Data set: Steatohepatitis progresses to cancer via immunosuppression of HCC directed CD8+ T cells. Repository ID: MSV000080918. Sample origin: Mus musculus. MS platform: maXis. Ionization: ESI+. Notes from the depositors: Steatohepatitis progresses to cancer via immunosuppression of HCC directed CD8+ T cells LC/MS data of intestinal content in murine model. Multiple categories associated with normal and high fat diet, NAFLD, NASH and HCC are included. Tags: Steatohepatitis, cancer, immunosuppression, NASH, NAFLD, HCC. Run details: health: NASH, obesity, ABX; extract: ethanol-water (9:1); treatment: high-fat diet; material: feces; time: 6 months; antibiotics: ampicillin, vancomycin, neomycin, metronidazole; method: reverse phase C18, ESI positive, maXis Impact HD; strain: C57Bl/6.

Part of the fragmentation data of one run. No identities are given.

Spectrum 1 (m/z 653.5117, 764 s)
651.4924  100, 653.5132  97, 650.4831  16, 264.8444  9, 109.1019  6,
101.0717  6, 607.4333  6, 633.4818  6, 307.2669  6, 302.2239  6

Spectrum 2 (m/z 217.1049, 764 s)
217.1069  100, 163.0876  8

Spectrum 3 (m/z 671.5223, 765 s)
671.5217  100, 669.5028  55, 347.2635  6, 668.5026  6, 263.1594  3,
669.4182  2, 101.0702  2, 668.4401  2, 364.2542  2, 124.0854  2

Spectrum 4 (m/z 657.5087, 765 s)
657.5037  100, 655.4895  25, 654.5096  23, 135.0845  4, 487.4062  4,
519.4016  4, 123.1180  3, 654.1163  3, 655.4135  3, 125.0944  3

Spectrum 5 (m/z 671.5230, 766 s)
671.5232  100, 669.5061  65, 668.4991  10, 669.4261  5, 347.2542  5,
364.2565  3, 362.2441  2, 345.2405  2, 194.1275  2, 319.2341  2

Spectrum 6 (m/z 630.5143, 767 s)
627.4941  100, 628.4987  45, 630.5180  13, 611.4974  5, 609.4893  3,
610.4815  2

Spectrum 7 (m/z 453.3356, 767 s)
453.3298  100, 187.0373  61, 205.0472  21, 188.0395  10, 393.2212  6,
319.2377  5, 413.3658  5, 451.3728  5, 414.2710  4, 308.1501  4

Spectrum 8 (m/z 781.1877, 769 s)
781.1868  100, 184.0756  15, 223.0654  5, 777.5712  5, 101.0710  4,
372.1035  4, 371.1052  4, 779.5784  4, 445.1156  3, 355.0771  3

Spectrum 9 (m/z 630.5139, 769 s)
627.4954  100, 628.4957  52, 630.5151  20, 611.5057  6, 609.4888  5,
612.4954  2, 610.4872  2

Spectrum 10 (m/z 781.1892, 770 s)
781.1891  100, 101.0708  11, 184.0753  10, 372.0981  7, 299.0587  6,
224.1832  5, 779.5270  5, 355.0682  5, 373.1012  5, 300.0654  5

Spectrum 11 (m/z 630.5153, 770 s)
627.4931  100, 628.5009  51, 630.5101  24, 611.4979  6, 609.4852  5,
612.5052  3, 610.4880  2, 628.4282  2

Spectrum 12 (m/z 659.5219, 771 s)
659.5235  100, 657.5071  76, 656.5243  11, 656.4902  7, 487.4165  5,
641.5181  3, 307.2656  3, 285.9238  3, 559.4345  3, 567.4791  3

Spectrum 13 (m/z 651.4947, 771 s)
651.4919  100, 649.4763  55, 346.2462  14, 648.4422  13, 101.0728  12,
647.5257  10, 648.5283  9, 344.2334  7, 318.2213  7, 649.5649  6

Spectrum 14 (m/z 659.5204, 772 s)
657.5057  100, 659.5214  98, 656.5126  13, 657.4069  5, 656.4458  4,
101.0723  3, 517.3870  3, 657.3678  3, 181.8675  3, 642.5027  3

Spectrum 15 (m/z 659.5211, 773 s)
659.5215  100, 657.5029  63, 656.4938  10, 301.2195  5, 559.4284  5,
101.0714  5, 657.4158  4, 568.5343  3, 331.0105  3, 655.4938  3

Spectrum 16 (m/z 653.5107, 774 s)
651.4976  100, 653.5111  93, 650.5095  11, 635.4946  8, 346.2408  5,
650.3884  4, 372.2578  4, 651.4136  4, 338.2197  4, 633.4879  4

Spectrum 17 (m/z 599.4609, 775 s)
597.4495  100, 599.4635  91, 585.4878  6, 596.4636  5, 191.1035  5,
199.1382  5, 596.3926  3, 297.9975  3, 305.2253  3, 307.1756  3

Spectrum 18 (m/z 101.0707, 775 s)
101.0711  100, 89.0008  7

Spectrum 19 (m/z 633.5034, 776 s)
630.5143  100, 633.5009  90, 631.5060  33, 612.5091  9, 527.4844  6,
421.3633  6, 235.1262  4, 614.5259  4, 629.5146  4, 631.5719  4

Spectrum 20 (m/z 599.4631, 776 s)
599.4659  100, 597.4481  78, 290.1863  9, 191.1013  6, 583.4600  5,
585.4865  4, 175.1498  4, 417.3675  4, 247.1600  4, 280.2301  4

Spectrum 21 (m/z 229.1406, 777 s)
229.1415  100, 189.1400  13, 176.0951  9, 186.9809  7, 189.1109  7,
212.1230  6, 200.1140  6, 202.8965  5, 138.1320  4

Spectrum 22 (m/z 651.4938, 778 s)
651.4961  100, 649.4731  26, 648.4822  11, 344.2329  8, 649.5558  6,
637.5149  6, 245.2310  5, 264.8431  5, 157.1029  5, 635.4944  5

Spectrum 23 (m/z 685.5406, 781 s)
685.5369  100, 683.5225  25, 682.5009  20, 682.4536  10, 681.5155  7,
651.4957  5, 391.1554  5, 613.6430  5, 301.2309  4, 442.4915  4

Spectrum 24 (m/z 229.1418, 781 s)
229.1446  100, 177.9581  10, 190.8992  10, 132.0536  8, 190.8703  8,
214.1220  7

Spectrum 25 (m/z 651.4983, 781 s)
651.4937  100, 649.4824  27, 344.2333  14, 648.5306  13, 648.4682  9,
347.2574  6, 263.2383  4, 635.4949  4, 144.0764  4, 275.1595  4

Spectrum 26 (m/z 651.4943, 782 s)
651.4954  100, 649.4913  29, 344.2336  15, 101.0707  11, 648.5219  11,
346.2528  10, 307.2694  8, 234.1628  7, 348.2631  6, 155.1127  6

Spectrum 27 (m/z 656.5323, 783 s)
653.5081  100, 654.5130  58, 656.5270  38, 312.8743  6, 637.5355  6,
635.5054  6, 652.5126  6, 331.2521  5, 289.1649  5, 654.3921  5

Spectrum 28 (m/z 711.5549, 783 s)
711.5553  100, 708.5297  28, 709.5310  21, 404.2848  14, 707.5206  9,
708.4464  7, 708.1647  6, 129.0648  5, 145.0930  4, 709.4532  4

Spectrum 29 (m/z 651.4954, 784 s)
651.4985  100, 649.4811  18, 648.5273  13, 649.5370  7, 342.2215  5,
635.5015  5, 344.2336  4, 648.4337  4, 345.2338  4, 299.2055  3

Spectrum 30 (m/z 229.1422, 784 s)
229.1445  100, 189.1177  40, 186.9835  25, 184.8990  17, 222.9622  15,
189.0502  14, 167.0674  12, 118.9514  10, 151.0357  8, 185.0151  5

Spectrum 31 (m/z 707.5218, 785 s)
707.5259  100, 101.0707  19, 704.5477  15, 705.5480  9, 705.4827  7,
703.5446  5, 704.4291  4, 245.1493  3, 397.1974  3, 133.1000  3

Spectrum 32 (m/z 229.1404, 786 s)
229.1403  100, 145.9652  8, 148.0863  7, 163.9650  6, 142.9555  6,
129.9720  5, 186.9787  5, 119.9730  3

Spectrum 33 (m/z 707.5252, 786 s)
707.5225  100, 101.0700  19, 704.5551  19, 705.5550  14, 703.5525  9,
485.3564  3, 705.4784  3, 515.3347  3, 704.4099  3, 313.2752  2

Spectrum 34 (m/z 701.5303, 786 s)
701.5356  100, 698.4808  32, 699.5356  26, 339.2883  17, 330.2532  17,
329.2473  14, 101.0722  12, 699.5900  9, 328.2328  7, 331.2518  6

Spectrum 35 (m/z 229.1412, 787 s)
171.0453  100, 186.9657  79, 140.0536  76, 174.0645  76, 181.9755  61

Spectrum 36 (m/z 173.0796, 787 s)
173.0812  100, 130.0540  6, 133.0777  5

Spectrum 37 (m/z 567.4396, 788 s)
567.4368  100, 565.4150  12, 565.4603  9, 564.4101  7, 276.1671  4,
228.1502  4, 550.5450  4, 564.4485  3, 283.2194  3, 310.3143  3

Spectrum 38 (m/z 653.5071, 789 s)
653.5078  100, 651.4931  70, 650.4821  15, 344.2352  10, 346.2489  9,
343.2247  5, 637.5112  5, 164.9171  4, 342.2148  4, 290.1799  4

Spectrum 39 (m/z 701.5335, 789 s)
701.5289  100, 699.5174  31, 698.5369  23, 339.2871  11, 331.2537  8,
330.2511  7, 101.0698  7, 698.5842  5, 698.9940  5, 561.5174  5

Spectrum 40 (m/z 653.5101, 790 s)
653.5104  100, 651.4941  71, 650.4890  10, 345.2372  5, 346.2419  5,
318.2011  3, 637.5083  3, 344.2399  3, 148.0501  2, 206.1295  2

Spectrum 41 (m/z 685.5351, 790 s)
683.5221  100, 685.5338  94, 682.5060  18, 375.2510  4, 101.0730  4,
682.4259  3, 376.2639  3, 667.5146  3, 683.1104  3, 295.1921  2

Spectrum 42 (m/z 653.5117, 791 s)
653.5122  100, 651.4952  67, 650.4843  13, 346.2455  6, 345.2393  5,
435.0274  3, 101.0717  3, 348.2605  3, 263.2343  3, 320.6818  3

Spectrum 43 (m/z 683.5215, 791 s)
683.5226  100, 681.5081  31, 680.5423  12, 169.0473  7, 277.1854  4,
231.0893  4, 330.2472  3, 143.1129  3, 284.0532  3, 123.1178  3

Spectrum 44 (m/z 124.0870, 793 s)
124.0877  100, 123.0923  19, 124.0422  14, 123.9652  3, 123.8669  3

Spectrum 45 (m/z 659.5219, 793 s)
659.5187  100, 657.5099  63, 656.5301  33, 656.4824  8, 655.5384  6,
121.1070  4, 331.2604  4, 657.3402  3, 638.5331  3, 541.4615  3

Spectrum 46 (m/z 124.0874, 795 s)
124.0862  100, 123.0929  18, 124.0392  11, 123.7398  4

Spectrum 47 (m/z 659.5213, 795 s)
659.5210  100, 657.5114  75, 656.5269  36, 307.2650  5, 527.3180  4,
623.5305  4, 523.4527  4, 341.0968  4, 195.1374  4, 651.7479  4

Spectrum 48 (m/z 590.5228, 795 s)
587.4968  100, 590.5187  59, 571.5077  39, 588.4950  39, 573.5276  30,
142.9377  20, 133.1021  18, 525.4576  16, 135.1052  15, 187.1476  15

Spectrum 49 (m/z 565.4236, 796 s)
565.4208  100, 330.2525  33, 258.1563  31, 331.2540  23, 173.0936  18,
264.2674  17, 282.2781  16, 545.5132  12, 562.4892  10, 544.5081  9

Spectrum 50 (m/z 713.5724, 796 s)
713.5668  100, 711.5497  86, 710.5397  22, 299.2858  11, 126.0123  8,
616.3489  8, 649.4894  8, 332.2655  8, 101.0809  8, 318.2520  8

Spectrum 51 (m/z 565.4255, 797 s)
565.4223  100, 258.1593  27, 330.2532  27, 173.0959  16, 544.5090  10,
191.1040  8, 264.2702  7, 545.4982  7, 259.1641  6, 563.4521  6

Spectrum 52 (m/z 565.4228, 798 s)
565.4229  100, 258.1601  36, 330.2524  31, 173.0948  19, 191.1059  7,
282.2788  6, 331.2570  5, 264.2650  4, 243.1382  4, 405.3797  4

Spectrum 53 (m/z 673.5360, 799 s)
673.5385  100, 671.5219  50, 670.5129  20, 671.7296  3, 90.0588  2,
470.9666  2, 542.4626  2, 609.5173  2, 669.5092  2, 671.4554  2

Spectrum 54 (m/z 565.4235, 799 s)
565.4242  100, 330.2542  19, 173.0944  15, 258.1616  14, 331.2591  5,
563.4694  4, 563.4097  3, 191.1053  3, 259.1715  2, 264.2686  2

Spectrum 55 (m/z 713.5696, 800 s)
713.5698  100, 711.5494  23, 710.5258  7, 195.0052  5, 235.1714  3,
331.2625  3, 101.0687  2, 329.2449  2, 111.1480  2, 224.0996  2

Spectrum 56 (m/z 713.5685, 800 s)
713.5694  100, 711.5496  15, 331.2529  7, 710.5502  6, 612.4704  3,
187.1539  2, 321.2117  2, 345.2480  2, 330.2536  2, 322.2072  2

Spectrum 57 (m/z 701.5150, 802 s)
701.5204  100, 699.5529  37, 330.2571  33, 331.2547  27, 698.5455  13,
637.5202  11, 101.0699  7, 653.5267  6, 332.2668  6, 273.1783  5

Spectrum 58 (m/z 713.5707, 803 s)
713.5696  100, 711.5524  19, 331.2598  8, 710.5637  5, 101.0685  3,
711.4763  3, 406.3046  2, 249.1815  2, 407.3211  2, 402.2870  2

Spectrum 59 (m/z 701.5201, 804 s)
701.5228  100, 699.5556  57, 330.2539  32, 331.2603  29, 698.5388  16,
637.5132  9, 263.1638  6, 391.2921  6, 339.2888  6, 287.1931  5

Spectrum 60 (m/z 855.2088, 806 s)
855.2062  100, 355.0695  11, 371.0970  8, 300.0628  8, 299.0629  7,
357.0679  4, 227.0367  4, 852.6481  4, 853.6187  4, 431.0818  4

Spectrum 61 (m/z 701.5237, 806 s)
701.5266  100, 699.5576  49, 330.2554  22, 698.5368  20, 331.2605  17,
637.5201  11, 699.4519  8, 339.2940  7, 364.2628  4, 386.9450  4

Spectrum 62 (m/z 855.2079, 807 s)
855.2074  100, 851.2553  7, 371.1035  6, 683.5298  6, 299.0671  5,
372.0998  5, 356.0736  5, 225.0521  5, 226.0415  5, 429.0959  5

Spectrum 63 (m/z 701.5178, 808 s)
701.5198  100, 699.5524  54, 330.2514  29, 331.2579  19, 637.5184  10,
638.5278  9, 698.5419  9, 631.4655  8, 273.1843  8, 396.2700  6

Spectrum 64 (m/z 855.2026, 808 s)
855.2074  100, 683.5155  8, 851.5953  6, 224.0661  6, 852.5727  6,
299.0612  5, 837.9753  5, 356.0694  5, 371.1011  5, 373.0981  5

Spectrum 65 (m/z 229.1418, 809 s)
229.1394  100, 161.0214  11, 184.8787  10, 148.0861  9, 131.0723  8,
186.1167  7, 222.8726  7, 204.1011  6, 145.9553  6, 213.1008  6

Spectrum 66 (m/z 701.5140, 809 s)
701.5179  100, 699.5454  87, 330.2545  33, 331.2590  29, 698.5542  21,
638.5168  18, 637.5178  11, 332.2611  11, 339.2945  10, 267.1432  9

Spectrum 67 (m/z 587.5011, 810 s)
587.4996  100, 585.4819  60, 573.5300  10, 584.4333  6, 133.1029  5,
275.1913  5, 382.3329  5, 349.3204  5, 89.9949  4, 195.0792  4

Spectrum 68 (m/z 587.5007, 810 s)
587.4964  100, 585.4838  58, 584.4759  17, 573.5224  8, 245.2310  5,
505.4298  4, 109.1055  4, 570.4880  4, 523.4499  4, 133.1015  3

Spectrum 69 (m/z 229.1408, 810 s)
229.1399  100, 163.9672  23, 190.1048  18, 184.8871  14, 90.9792  11,
167.0641  10, 149.0647  9, 185.8900  5

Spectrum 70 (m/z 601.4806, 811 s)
601.4797  100, 599.4556  38, 598.4901  6, 200.1228  6, 349.3264  6,
326.2636  5, 530.3982  5, 571.4496  5, 304.0909  5, 386.3437  5

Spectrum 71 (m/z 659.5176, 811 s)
659.5221  100, 657.5085  48, 656.5217  14, 639.5414  6, 263.1676  5,
350.2496  4, 656.6156  4, 307.2606  4, 655.5190  4, 248.1282  3

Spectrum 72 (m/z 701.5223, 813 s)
701.5214  100, 699.5505  71, 631.4744  33, 698.5412  29, 330.2564  24,
324.2023  20, 118.0851  20, 632.4709  18, 699.4752  18, 331.2619  17

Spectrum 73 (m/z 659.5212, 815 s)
659.5188  100, 656.5247  38, 657.4995  36, 657.5368  34, 656.6017  5,
639.5423  3, 640.5245  3, 656.4058  3, 559.4395  3, 630.5145  3

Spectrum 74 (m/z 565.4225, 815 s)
565.4247  100, 563.4437  17, 258.1578  14, 282.2815  11, 310.3139  9,
201.0923  8, 330.2510  7, 236.7444  6, 331.2589  6, 222.1603  6

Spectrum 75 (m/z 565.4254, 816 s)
565.4218  100, 310.3191  16, 562.4520  12, 563.4615  10, 547.5041  10,
283.2865  10, 509.3577  10, 330.1986  9, 563.3802  9, 410.2827  8

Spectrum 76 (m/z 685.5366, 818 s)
685.5327  100, 683.5208  65, 628.7734  6, 629.0667  4, 629.1148  4,
683.4297  4, 681.5356  3, 366.3340  2, 682.5511  2, 629.4675  2

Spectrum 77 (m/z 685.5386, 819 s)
685.5382  100, 683.5208  42, 628.7514  4, 101.0706  4, 682.5507  4,
629.0979  3, 445.3656  2, 682.5008  2, 629.7787  2, 358.2452  2

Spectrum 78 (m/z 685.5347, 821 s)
685.5382  100, 683.5204  18, 682.5471  3, 101.0713  2, 445.3553  2,
263.1618  2, 629.7602  2, 628.7440  1, 683.4265  1, 682.4980  1

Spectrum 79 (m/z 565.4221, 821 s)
565.4240  100, 563.4525  9, 330.2515  6, 509.3691  5, 282.2753  5,
451.2884  4, 562.4817  3, 563.3717  3, 310.3117  3, 201.0877  3

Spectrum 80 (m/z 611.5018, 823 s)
611.4998  100, 609.4874  74, 330.2546  16, 608.4117  13, 302.2239  7,
471.3784  6, 609.4118  5, 569.5012  3, 398.2770  3, 180.1107  3

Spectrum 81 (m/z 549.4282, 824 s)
330.2539  100, 329.2452  98, 549.4292  70, 493.3661  58, 242.1643  57,
331.2583  57, 260.1736  15, 329.2131  15, 547.4672  15, 142.9379  11

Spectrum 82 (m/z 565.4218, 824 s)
565.4200  100, 563.4456  19, 562.4965  17, 509.3540  12, 282.2878  11,
310.3097  11, 510.3650  11, 512.3763  9, 563.5043  8, 201.0891  8

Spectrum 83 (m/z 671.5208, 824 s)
671.5237  100, 669.5020  39, 648.4442  12, 668.5001  12, 648.7664  10,
324.1916  10, 648.1101  9, 83.0613  7, 605.4506  7, 631.4633  7

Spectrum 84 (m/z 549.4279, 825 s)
330.2529  100, 329.2456  58, 331.2624  37, 549.4278  31, 242.1644  24,
493.3647  19, 332.2617  9, 494.3599  9, 284.0053  9, 546.3079  8

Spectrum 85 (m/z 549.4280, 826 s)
330.2526  100, 329.2441  67, 242.1658  64, 549.4250  46, 493.3666  37,
331.2635  36, 494.3678  18, 142.9360  14, 260.1738  13, 205.1962  11

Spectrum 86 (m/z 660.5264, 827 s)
657.5344  100, 660.5234  73, 658.5166  15, 585.4877  9, 656.5339  8,
571.5128  7, 644.4960  5, 245.2259  5, 307.2664  5, 641.5424  5

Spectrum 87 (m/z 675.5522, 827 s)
675.5511  100, 673.5380  72, 672.5214  45, 672.4623  6, 402.2632  5,
516.0109  4, 648.7914  4, 662.6346  4, 421.0408  4, 655.8204  4

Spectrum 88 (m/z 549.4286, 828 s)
330.2559  100, 549.4221  61, 329.2437  56, 242.1656  43, 331.2567  31,
243.1723  29, 494.3645  18, 511.2727  16, 142.9431  13, 547.5129  13

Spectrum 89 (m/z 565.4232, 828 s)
565.4228  100, 509.3630  17, 173.0860  14, 563.4303  12, 562.4882  11,
330.2526  11, 384.2688  8, 562.2936  8, 259.1959  8, 138.1371  7

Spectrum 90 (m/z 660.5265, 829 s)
657.5363  100, 660.5278  50, 658.5382  22, 656.5269  14, 571.5089  7,
411.4178  3, 506.3083  3, 307.2633  3, 589.4564  3, 349.2866  3

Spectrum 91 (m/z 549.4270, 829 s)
330.2568  100, 329.2473  93, 549.4263  83, 331.2566  67, 493.3651  58,
242.1597  36, 243.1732  26, 547.3718  15, 142.9408  14, 511.2737  14

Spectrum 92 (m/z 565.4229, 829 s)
565.4201  100, 258.1579  29, 509.3631  14, 282.2817  14, 546.5309  10,
562.3658  10, 81.0648  10, 226.9574  10, 418.3679  9, 563.4028  9

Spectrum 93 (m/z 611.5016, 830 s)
611.4995  100, 609.4852  39, 330.2494  4, 263.1594  3, 511.4153  3,
471.3858  2, 608.4747  2, 608.4293  2, 609.3353  2, 608.6631  1

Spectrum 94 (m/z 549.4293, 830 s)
329.2447  100, 549.4263  56, 330.2512  48, 331.2589  36, 493.3678  30,
242.1637  18, 142.9385  17, 547.3842  6, 148.0060  6, 273.1800  6

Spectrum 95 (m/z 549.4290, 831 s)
549.4240  100, 330.2519  91, 331.2607  77, 329.2497  60, 493.3661  59,
242.1651  42, 332.2662  23, 260.1738  20, 494.3700  19, 331.1695  15

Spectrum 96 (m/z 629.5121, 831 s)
629.5104  100, 627.4962  56, 324.2018  28, 267.1348  21, 626.4945  7,
175.1372  6, 307.2669  6, 627.4162  5, 389.2455  5, 427.3035  5

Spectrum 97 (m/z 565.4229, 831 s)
565.4230  100, 509.3550  18, 201.0941  17, 563.4487  17, 173.0905  15,
282.2782  12, 264.2657  11, 546.5160  11, 258.1547  10, 332.2686  10

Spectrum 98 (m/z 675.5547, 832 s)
675.5520  100, 673.5349  58, 672.5278  31, 605.4506  9, 649.4409  9,
611.4894  6, 606.4619  5, 672.4614  5, 672.9529  5, 643.3972  4

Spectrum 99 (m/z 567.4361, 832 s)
565.4256  100, 173.0962  30, 547.5333  21, 258.1574  19, 264.2735  19,
564.4376  15, 331.2657  13, 565.5241  13, 243.1438  12, 423.2851  10

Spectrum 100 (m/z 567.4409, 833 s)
565.4227  100, 567.4354  96, 258.1598  27, 264.2691  25, 332.2733  22,
173.0981  15, 546.5233  14, 330.2483  14, 547.5401  13, 564.5016  11

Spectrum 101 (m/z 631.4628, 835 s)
629.5108  100, 631.4691  74, 628.4961  30, 324.2021  13, 628.7672  5,
629.5961  5, 629.0570  4, 216.1361  4, 616.5406  4, 307.2634  4

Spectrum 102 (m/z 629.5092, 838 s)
629.5101  100, 627.4939  63, 324.2045  7, 615.5541  4, 217.1490  3,
91.0545  3, 626.4631  3, 377.2431  3, 139.1107  3, 267.1270  3

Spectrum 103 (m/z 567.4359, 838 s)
567.4372  100, 565.4302  42, 173.0944  19, 258.1622  12, 264.2715  10,
226.9550  8, 282.2758  8, 564.4379  7, 243.1330  6, 429.0468  6

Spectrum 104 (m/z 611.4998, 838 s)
611.4993  100, 609.4811  58, 608.4847  6, 223.1328  5, 608.4160  4,
608.6644  4, 224.1374  3, 609.0480  3, 538.5953  3, 609.4061  3

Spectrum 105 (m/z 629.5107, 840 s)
629.5089  100, 627.4942  83, 626.4698  7, 137.1021  5, 626.3943  5,
267.1302  5, 626.5157  5, 626.8308  4, 563.4315  4, 215.1426  4

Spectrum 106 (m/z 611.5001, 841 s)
611.4976  100, 609.4843  55, 608.5060  14, 263.1646  5, 372.9695  5,
213.8408  5, 186.1286  5, 193.1315  5, 217.9218  5, 449.2685  5

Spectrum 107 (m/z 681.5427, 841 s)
681.5403  100, 679.5235  45, 678.5338  8, 166.0941  7, 613.5232  6,
678.4974  6, 331.2225  5, 348.2117  5, 346.2485  4, 366.8468  4

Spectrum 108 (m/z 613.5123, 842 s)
613.5152  100, 611.4987  86, 610.4894  23, 471.3775  6, 605.9039  5,
255.2280  4, 303.1831  4, 255.2141  4, 493.5028  4, 279.2411  4

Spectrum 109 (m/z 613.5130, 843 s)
613.5135  100, 611.5001  74, 610.4922  11, 471.3796  9, 610.8441  5,
511.4129  4, 567.4738  4, 611.6860  4, 95.0870  3, 149.0995  3

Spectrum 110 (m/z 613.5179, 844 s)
613.5143  100, 611.4978  66, 610.4854  12, 512.5129  3, 133.1022  3,
184.8964  3, 567.0908  3, 610.4329  3, 570.4936  3, 575.5422  3

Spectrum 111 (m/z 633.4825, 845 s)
631.5262  100, 631.4625  80, 633.4781  71, 630.5171  38, 202.1192  10,
80.9480  10, 117.0898  8, 616.5842  8, 216.1402  7, 226.9456  6

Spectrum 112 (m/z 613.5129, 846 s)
613.5155  100, 611.5004  62, 610.4930  16, 223.1319  12, 471.3770  9,
611.4240  4, 231.2159  4, 253.0589  3, 611.3688  3, 143.0748  3

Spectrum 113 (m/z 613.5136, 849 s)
613.5134  100, 611.4993  67, 223.1308  10, 610.5040  9, 224.1405  6,
471.3869  5, 443.4127  4, 472.3885  4, 316.2768  3, 81.0686  3

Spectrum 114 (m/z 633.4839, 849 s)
631.5264  100, 633.4861  76, 630.5145  27, 631.4620  17, 226.9483  6,
615.5306  6, 217.1455  6, 216.1446  5, 261.2253  5, 631.3600  4

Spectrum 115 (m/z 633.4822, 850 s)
633.4809  100, 631.5287  97, 630.5141  38, 631.4822  22, 226.9538  7,
248.1457  5, 201.1133  5, 216.1375  5, 328.2273  4, 217.1413  4

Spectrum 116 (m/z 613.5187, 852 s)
613.5149  100, 611.4968  55, 471.3737  11, 610.4868  9, 223.1361  5,
185.1211  4, 569.4936  4, 544.1402  3, 608.9019  3, 610.3117  3

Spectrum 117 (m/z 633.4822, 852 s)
633.4794  100, 631.5301  75, 631.4625  20, 630.5026  16, 328.2374  7,
330.2590  6, 565.4601  5, 491.4258  5, 324.2013  5, 267.1346  4

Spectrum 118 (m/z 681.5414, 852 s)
681.5414  100, 679.5252  19, 679.4672  11, 613.4908  9, 677.8580  5,
614.5220  5, 678.5256  5, 247.1711  4, 534.4664  4, 346.2552  4
